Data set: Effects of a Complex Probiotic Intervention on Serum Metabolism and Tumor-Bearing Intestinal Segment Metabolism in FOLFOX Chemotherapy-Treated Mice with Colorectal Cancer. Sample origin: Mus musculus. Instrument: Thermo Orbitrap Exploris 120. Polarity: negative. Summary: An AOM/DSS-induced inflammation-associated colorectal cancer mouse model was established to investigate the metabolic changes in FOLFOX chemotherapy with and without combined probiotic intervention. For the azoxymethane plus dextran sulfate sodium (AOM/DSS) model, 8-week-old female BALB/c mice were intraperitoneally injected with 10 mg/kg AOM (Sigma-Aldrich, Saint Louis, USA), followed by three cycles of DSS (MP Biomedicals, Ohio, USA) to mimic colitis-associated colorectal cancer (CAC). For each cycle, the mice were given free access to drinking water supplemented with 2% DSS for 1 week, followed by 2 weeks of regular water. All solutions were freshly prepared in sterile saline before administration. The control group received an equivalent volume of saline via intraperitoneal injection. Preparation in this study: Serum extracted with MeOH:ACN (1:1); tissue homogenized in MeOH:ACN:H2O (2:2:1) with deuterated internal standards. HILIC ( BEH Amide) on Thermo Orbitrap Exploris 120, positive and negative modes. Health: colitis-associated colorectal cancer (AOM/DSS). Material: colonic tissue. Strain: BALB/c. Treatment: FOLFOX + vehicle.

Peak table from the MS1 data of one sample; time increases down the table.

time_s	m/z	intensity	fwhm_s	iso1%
70	837.259	1.0e5	4	-
70	1012.013	9.6e4	5	-
70	604.994	9.5e4	5	-
70	435.488	9.4e4	4	-
70	199.969	9.0e4	7	-
70	675.000	8.8e4	3	-
70	491.486	8.8e4	3	-
70	929.671	8.1e4	5	-
71	125.946	3.3e5	7	-
71	980.676	3.3e5	7	45
71	123.949	3.2e5	7	-
71	873.338	2.8e5	7	-
71	838.503	2.6e5	6	58
71	328.483	2.2e5	7	-
71	783.668	2.2e5	5	-
71	836.506	2.1e5	6	-
71	942.012	2.0e5	7	68
71	676.331	2.0e5	4	-
71	730.000	1.9e5	5	-
71	800.671	1.9e5	7	-
71	659.995	1.9e5	5	-
71	1034.344	1.8e5	5	-
71	517.988	1.7e5	5	-
71	1104.017	1.6e5	7	-
71	1077.017	1.5e5	5	110
71	928.339	1.5e5	6	-
71	659.329	1.5e5	6	-
71	327.484	1.5e5	5	-
71	835.508	1.4e5	5	-
71	1051.512	1.4e5	5	77
71	108.919	1.4e5	6	-
71	947.504	1.4e5	5	133
71	516.657	1.3e5	6	-
71	841.997	1.3e5	5	-
71	834.009	1.3e5	5	-
71	766.666	1.3e5	6	-
71	461.989	1.3e5	5	-
71	929.006	1.2e5	5	-
71	838.334	1.2e5	5	-
71	766.002	1.2e5	7	-
71	692.002	1.2e5	5	-
71	657.332	1.1e5	3	-
71	876.668	1.1e5	5	-
71	836.340	1.1e5	5	-
71	916.511	9.9e4	5	-
71	437.485	9.0e4	5	-
71	488.491	8.9e4	7	-
71	411.982	8.9e4	6	-
71	919.505	8.3e4	5	-
72	731.998	1.7e5	6	-
72	875.336	1.5e5	5	-
72	945.342	1.4e5	7	-
72	932.257	1.1e5	5	-
72	891.008	1.1e5	4	-
72	944.258	1.0e5	5	89
72	1031.686	9.6e4	5	-
72	838.252	8.7e4	5	-
72	946.753	8.4e4	4	-
72	782.338	1.2e5	7	-
72	786.332	1.1e5	5	-
72	930.758	8.7e4	3	-
73	1105.017	1.6e5	5	-
74	339.209	1.0e5	8	-
74	317.224	1.1e5	11	-
75	236.092	7.5e5	3	-
75	155.910	6.6e5	5	-
75	157.908	6.1e5	5	-
75	254.069	5.2e5	3	-
75	128.892	3.6e5	13	-
75	164.839	2.5e5	5	-
75	410.086	1.8e5	3	-
75	153.997	1.8e5	3	-
75	279.011	1.8e5	3	-
75	215.032	1.8e5	16	-
75	132.886	1.7e5	7	-
75	223.976	1.4e5	4	-
75	159.905	1.4e5	5	-
75	229.047	1.2e5	4	-
76	149.045	8.5e5	3	-
76	96.922	8.4e5	5	-
76	131.071	8.1e5	3	-
76	259.022	6.5e5	5	-
76	163.840	6.4e5	5	-
76	191.019	6.4e5	11	-
76	112.895	5.0e5	5	-
76	152.883	4.9e5	5	-
76	136.028	4.7e5	4	-
76	320.869	4.5e5	3	-
76	277.155	4.4e5	5	-
76	257.067	3.9e5	20	-
76	130.889	3.8e5	12	-
76	146.866	3.8e5	3	-
76	276.029	3.4e5	10	-
76	479.276	3.2e5	15	-
76	223.996	3.2e5	7	-
76	297.073	3.1e5	9	-
76	295.049	3.1e5	2	-
76	597.302	3.1e5	6	-
76	243.008	3.0e5	7	-
76	140.986	2.9e5	7	-
76	132.900	2.9e5	9	-
76	311.023	2.8e5	2	-
76	147.029	2.5e5	44	-
76	820.559	2.5e5	7	-
76	199.001	2.4e5	6	-
76	228.966	2.3e5	2	-
76	321.093	2.3e5	3	-
76	205.028	2.2e5	15	-
76	162.842	2.1e5	5	-
76	329.151	2.0e5	7	-
76	272.034	2.0e5	7	-
76	324.073	1.9e5	5	-
76	818.541	1.9e5	6	-
76	92.025	1.9e5	5	-
76	311.996	1.8e5	3	-
76	160.025	1.5e5	11	-
76	356.075	1.5e5	3	-
76	172.004	1.5e5	3	-
76	768.528	1.5e5	7	-
76	303.011	1.5e5	5	-
76	282.085	1.4e5	4	-
76	175.051	1.4e5	45	-
76	166.835	1.4e5	5	-
76	130.957	1.4e5	13	-
76	748.526	1.3e5	18	-
76	214.012	1.2e5	9	-
76	116.003	1.2e5	11	-
76	316.722	1.2e5	5	-
76	160.841	1.2e5	7	-
76	817.534	1.2e5	7	-
76	231.008	1.1e5	7	-
76	368.013	9.9e4	3	-
76	446.238	9.7e4	3	-
76	495.271	8.1e4	3	-
76	302.898	8.8e5	3	-
76	300.073	8.6e5	20	-
76	137.986	7.6e5	20	-
76	224.067	7.0e5	11	-
76	135.970	7.0e5	20	-
76	432.222	6.7e5	6	-
76	465.098	6.2e5	3	-
76	266.921	5.3e5	4	-
76	250.947	4.4e5	4	-
76	161.009	4.4e5	7	-
76	268.918	4.0e5	3	-
76	329.084	3.9e5	4	-
76	290.918	3.9e5	3	-
76	150.886	3.8e5	6	-
76	159.040	3.8e5	6	-
76	183.015	3.7e5	11	-
76	497.287	3.6e5	20	34
76	192.989	3.6e5	10	-
76	282.895	3.4e5	3	-
76	318.872	3.3e5	3	-
76	306.892	3.3e5	3	-
76	252.945	3.3e5	3	-
76	258.055	3.2e5	7	-
76	367.044	3.2e5	3	-
76	166.860	3.2e5	5	-
76	168.857	3.1e5	5	-
76	211.000	2.7e5	24	-
76	261.054	2.7e5	4	-
76	308.072	2.6e5	3	-
76	844.559	2.6e5	8	72
76	198.017	2.6e5	7	-
76	413.056	2.5e5	5	-
76	248.034	2.5e5	9	-
76	96.969	2.4e5	9	-
76	821.564	2.2e5	13	69
76	284.025	2.1e5	4	-
76	278.988	2.1e5	7	-
76	154.880	2.0e5	4	-
76	137.891	2.0e5	8	-
76	795.549	2.0e5	6	65
76	313.943	2.0e5	5	-
76	138.970	1.9e5	13	-
76	184.831	1.8e5	5	-
76	208.963	1.8e5	9	-
76	331.914	1.7e5	4	-
76	365.013	1.7e5	5	-
76	310.000	1.7e5	3	-
76	279.017	1.6e5	3	-
76	793.533	1.6e5	7	-
76	156.066	1.5e5	42	-
76	167.834	1.5e5	9	-
76	230.024	1.5e5	31	-
76	746.510	1.5e5	8	-
76	174.977	1.4e5	6	-
76	211.108	1.4e5	11	-
76	340.079	1.4e5	6	-
76	180.077	1.4e5	11	-
76	209.853	1.3e5	10	-
76	766.541	1.2e5	20	-
76	245.092	1.1e5	3	-
76	294.962	1.1e5	6	-
76	179.988	1.0e5	34	-
76	293.940	9.8e4	5	-
76	359.993	9.7e4	5	-
76	214.144	9.7e4	3	-
76	245.077	9.6e4	5	-
